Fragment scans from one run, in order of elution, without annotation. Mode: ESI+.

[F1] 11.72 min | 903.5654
	903.5658|100
	591.2631|44
	901.5723|26
	627.2419|17
	531.2366|13
	538.2496|13
	346.2650|12
	342.2220|11
	550.2385|11
	536.2361|10
	568.9897|10
	345.2356|9
	628.2548|9
	839.5079|9
	567.2165|8
	504.2435|8
	606.2640|8
	165.1335|8

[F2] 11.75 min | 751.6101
	751.6131|100
	667.5152|94
	668.5179|58
	749.5806|48
	682.5447|41
	683.5580|35
	282.1951|30
	447.4406|30
	278.1513|27
	669.5118|26
	362.2442|24
	359.2203|23
	543.0181|22
	358.2093|22
	709.3876|21
	399.3040|21
	273.1388|20
	441.3465|20

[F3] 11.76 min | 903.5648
	903.5687|100
	901.5602|41
	627.2371|31
	567.2225|21
	844.5563|19
	592.2661|19
	625.2717|15
	520.2314|15
	504.2411|14
	886.5757|14
	476.2255|13
	591.2779|13
	355.7852|12
	900.7974|12
	901.1846|12
	505.2456|12
	559.2308|12
	359.8246|12

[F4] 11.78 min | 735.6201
	735.6206|100
	346.2525|77
	347.2561|23
	390.3701|15
	278.1919|15
	250.1588|10
	264.1754|10
	277.1846|8
	252.1724|8
	290.1898|7
	276.1729|7
	391.3766|6
	262.1580|6
	248.1428|5
	238.1611|5
	455.4251|5
	291.1966|4
	667.5513|4

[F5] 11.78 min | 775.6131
	358.2167|100
	418.4019|55
	356.2002|33
	359.2182|26
	419.4069|18
	360.2291|16
	298.1574|15
	341.1749|14
	357.1992|10
	330.2134|9
	314.1897|9
	300.1468|8
	272.1422|8
	210.0890|7
	258.1242|7
	224.1406|7
	316.1714|7
	315.1963|7

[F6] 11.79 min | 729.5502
	729.5604|100
	418.4011|76
	342.2197|44
	419.4024|44
	276.1748|39
	312.1616|34
	346.2464|30
	390.3658|22
	277.1823|22
	685.4342|19
	314.1612|17
	727.5857|12
	602.9177|11
	313.1581|10
	713.5728|10
	327.2019|10
	344.2401|10
	726.4636|10

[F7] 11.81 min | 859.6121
	374.2120|100
	827.5854|58
	828.5876|56
	829.5864|47
	203.0927|44
	375.2191|35
	859.6036|30
	410.1787|30
	830.5773|24
	857.6544|23
	306.1780|22
	418.3894|22
	251.1311|21
	240.1368|18
	188.0663|18
	775.5140|18
	170.0518|16
	259.1237|16

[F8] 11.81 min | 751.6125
	667.5150|100
	751.6143|81
	682.5307|80
	446.4288|51
	447.4473|42
	391.3698|39
	390.3821|38
	668.5249|38
	282.1795|36
	683.5320|34
	749.5618|34
	238.1114|27
	212.0984|25
	198.0784|24
	253.1353|23
	545.6654|23
	709.3767|21
	234.1345|20

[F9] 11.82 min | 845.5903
	227.1250|100
	226.1238|44
	825.5617|44
	843.5946|39
	759.5007|37
	418.4156|36
	279.0869|30
	831.7427|27
	380.1895|26
	654.5185|25
	663.7478|25
	419.4018|25
	280.1620|24
	841.5026|24
	842.6857|24
	297.1061|23
	316.1467|23
	386.0286|23

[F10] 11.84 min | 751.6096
	751.6079|100
	667.5164|68
	668.5223|65
	391.3721|52
	282.1849|43
	683.5353|39
	390.3657|32
	446.4363|30
	749.5925|23
	669.5373|19
	226.1244|18
	242.1464|18
	748.6893|17
	306.1765|17
	747.9936|16
	748.5284|16
	258.1293|16
	224.1098|15

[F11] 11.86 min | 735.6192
	735.6187|100
	346.2504|74
	347.2578|24
	278.1908|24
	390.3707|18
	276.1732|12
	250.1577|11
	277.1823|11
	262.1555|10
	264.1747|10
	391.3731|8
	252.1770|7
	667.5514|6
	290.1883|6
	263.1620|5
	236.1461|5
	455.4217|5
	248.1459|4

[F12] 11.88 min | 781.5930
	779.6426|100
	362.2515|68
	418.3981|62
	224.1420|57
	781.6019|55
	359.2169|54
	778.6343|51
	360.2321|42
	358.2229|39
	419.4048|28
	777.6182|25
	361.2242|24
	262.1568|24
	275.1655|23
	288.1623|22
	420.4191|21
	292.1823|18
	236.1514|17

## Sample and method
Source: Cyanobacteria
Mass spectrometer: microTOF LC
Preparation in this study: Crude extracts and 75% and 100% MeOH fractions after C8 chromatography; analysed by LC-MS on a microTOF LC instrument.
Run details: setting: freshwater; method: microTOF LC; material: culture extract
Title: Freshwater Cyanobacteria Crudes and Fractions University of Hawaii at Manoa
